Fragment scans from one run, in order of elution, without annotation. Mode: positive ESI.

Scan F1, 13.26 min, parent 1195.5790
{"peaks": [[91.946, 86], [142.939, 999], [226.953, 58], [411.799, 45], [489.336, 141], [609.285, 889], [650.299, 49], [954.513, 54], [1089.629, 49], [1174.044, 57]]}

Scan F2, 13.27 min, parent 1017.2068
{"peaks": [[90.977, 32], [142.939, 387], [158.965, 47], [164.921, 26], [226.953, 55], [284.810, 27], [489.334, 46], [609.284, 999], [677.270, 55], [745.256, 310]]}

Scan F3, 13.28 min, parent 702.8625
{"peaks": [[90.977, 398], [158.964, 511], [164.921, 34], [226.952, 999], [294.940, 56], [362.927, 172], [430.915, 39]]}

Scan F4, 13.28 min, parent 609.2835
{"peaks": [[83.050, 35], [121.102, 37], [142.939, 999], [489.335, 100], [609.284, 877]]}

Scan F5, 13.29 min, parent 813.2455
{"peaks": [[142.939, 470], [489.333, 53], [609.284, 999], [677.274, 53], [745.258, 119]]}

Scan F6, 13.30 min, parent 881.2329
{"peaks": [[142.939, 445], [489.336, 78], [507.343, 30], [609.284, 999], [677.274, 54], [745.258, 120]]}

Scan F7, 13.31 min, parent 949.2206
{"peaks": [[90.977, 26], [142.939, 412], [164.921, 32], [489.335, 57], [609.284, 999], [677.270, 63], [745.257, 293]]}

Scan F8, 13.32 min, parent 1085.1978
{"peaks": [[90.977, 98], [91.953, 49], [142.939, 274], [158.964, 62], [213.843, 42], [226.952, 86], [448.869, 59], [609.284, 999], [695.648, 47], [745.259, 327]]}

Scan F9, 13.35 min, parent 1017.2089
{"peaks": [[90.977, 49], [142.939, 378], [158.965, 29], [226.952, 52], [420.984, 26], [426.676, 29], [527.415, 25], [609.283, 999], [677.262, 48], [745.257, 323]]}

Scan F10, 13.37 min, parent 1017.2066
{"peaks": [[90.977, 40], [142.939, 392], [158.965, 32], [226.952, 69], [353.831, 24], [489.334, 74], [594.936, 26], [609.285, 999], [677.267, 36], [745.259, 351]]}

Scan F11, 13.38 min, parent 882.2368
{"peaks": [[142.939, 521], [223.850, 24], [400.677, 23], [409.703, 25], [490.335, 54], [609.282, 170], [610.288, 999], [678.274, 35], [746.257, 106]]}

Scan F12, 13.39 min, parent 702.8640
{"peaks": [[90.977, 364], [158.964, 561], [164.921, 24], [226.952, 999], [294.939, 55], [362.926, 164], [430.914, 41]]}

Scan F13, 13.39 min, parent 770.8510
{"peaks": [[90.977, 361], [158.964, 477], [164.921, 30], [226.952, 999], [294.939, 33], [362.926, 196], [430.915, 105]]}

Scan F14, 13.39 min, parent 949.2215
{"peaks": [[90.977, 25], [91.952, 39], [142.939, 397], [158.965, 24], [232.910, 20], [489.336, 60], [609.284, 999], [677.269, 58], [745.260, 267]]}

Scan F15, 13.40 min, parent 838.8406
{"peaks": [[90.977, 334], [158.964, 461], [164.921, 28], [226.952, 999], [232.907, 22], [294.939, 53], [362.927, 200], [430.914, 165]]}

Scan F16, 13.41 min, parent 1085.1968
{"peaks": [[90.977, 117], [142.939, 297], [158.965, 60], [226.952, 108], [354.905, 47], [456.498, 46], [489.337, 54], [609.285, 999], [745.260, 361], [778.453, 44]]}

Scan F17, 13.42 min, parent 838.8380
{"peaks": [[90.977, 289], [158.964, 484], [164.921, 34], [226.952, 999], [232.910, 22], [294.940, 52], [362.926, 214], [430.913, 188]]}

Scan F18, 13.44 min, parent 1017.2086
{"peaks": [[142.939, 344], [223.084, 39], [226.952, 45], [473.143, 42], [489.335, 50], [504.341, 38], [609.284, 999], [737.228, 41], [745.259, 279], [880.589, 45]]}

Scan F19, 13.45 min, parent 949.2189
{"peaks": [[90.977, 56], [109.910, 29], [142.939, 411], [158.965, 40], [226.952, 42], [489.333, 64], [609.284, 999], [677.271, 40], [745.258, 265]]}

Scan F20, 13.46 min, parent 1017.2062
{"peaks": [[90.977, 64], [132.864, 40], [142.939, 295], [158.965, 77], [226.951, 112], [407.270, 44], [489.331, 55], [609.284, 999], [677.262, 55], [745.256, 232]]}

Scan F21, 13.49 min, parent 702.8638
{"peaks": [[90.977, 388], [158.964, 475], [164.921, 29], [226.952, 999], [294.938, 46], [362.927, 182], [430.915, 42]]}

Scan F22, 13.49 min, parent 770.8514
{"peaks": [[90.977, 381], [158.964, 470], [164.921, 35], [226.952, 999], [294.939, 36], [362.927, 183], [430.914, 94]]}

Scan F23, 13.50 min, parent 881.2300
{"peaks": [[90.977, 39], [142.939, 387], [158.965, 51], [200.953, 46], [226.952, 47], [489.333, 68], [609.284, 999], [677.268, 59], [745.251, 122], [838.943, 34]]}

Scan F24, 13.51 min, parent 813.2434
{"peaks": [[90.977, 48], [142.939, 500], [422.366, 29], [489.335, 72], [527.981, 32], [609.284, 999], [609.382, 64], [660.040, 30], [677.266, 39], [745.251, 110]]}

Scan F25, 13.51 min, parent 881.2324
{"peaks": [[90.977, 67], [118.054, 35], [142.939, 420], [158.964, 54], [226.952, 68], [280.002, 42], [446.252, 37], [489.334, 54], [609.283, 999], [745.254, 130]]}

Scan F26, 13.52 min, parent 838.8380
{"peaks": [[90.977, 320], [158.964, 449], [164.921, 23], [226.952, 999], [294.939, 47], [362.926, 223], [430.914, 145]]}

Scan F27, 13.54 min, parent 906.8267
{"peaks": [[90.977, 272], [158.964, 401], [164.921, 32], [226.952, 999], [232.908, 24], [294.939, 35], [362.927, 166], [430.915, 152]]}

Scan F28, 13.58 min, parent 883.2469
{"peaks": [[90.978, 32], [98.123, 23], [142.939, 494], [202.010, 23], [332.302, 21], [470.064, 26], [491.346, 41], [611.299, 999], [679.281, 45], [747.273, 166]]}

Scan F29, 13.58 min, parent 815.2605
{"peaks": [[142.939, 463], [491.350, 38], [611.299, 999], [679.282, 45], [747.275, 124]]}

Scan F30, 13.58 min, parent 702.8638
{"peaks": [[90.977, 380], [158.964, 502], [164.921, 134], [226.952, 999], [232.908, 57], [294.939, 57], [362.927, 168], [430.915, 47]]}

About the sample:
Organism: Stachytarpheta cayennensis
Mass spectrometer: Q Exactive
Extract: methanol-water (4:1)
Material: plant
Method: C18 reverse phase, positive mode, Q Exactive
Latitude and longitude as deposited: 21.64 N, 158.07 W
Title: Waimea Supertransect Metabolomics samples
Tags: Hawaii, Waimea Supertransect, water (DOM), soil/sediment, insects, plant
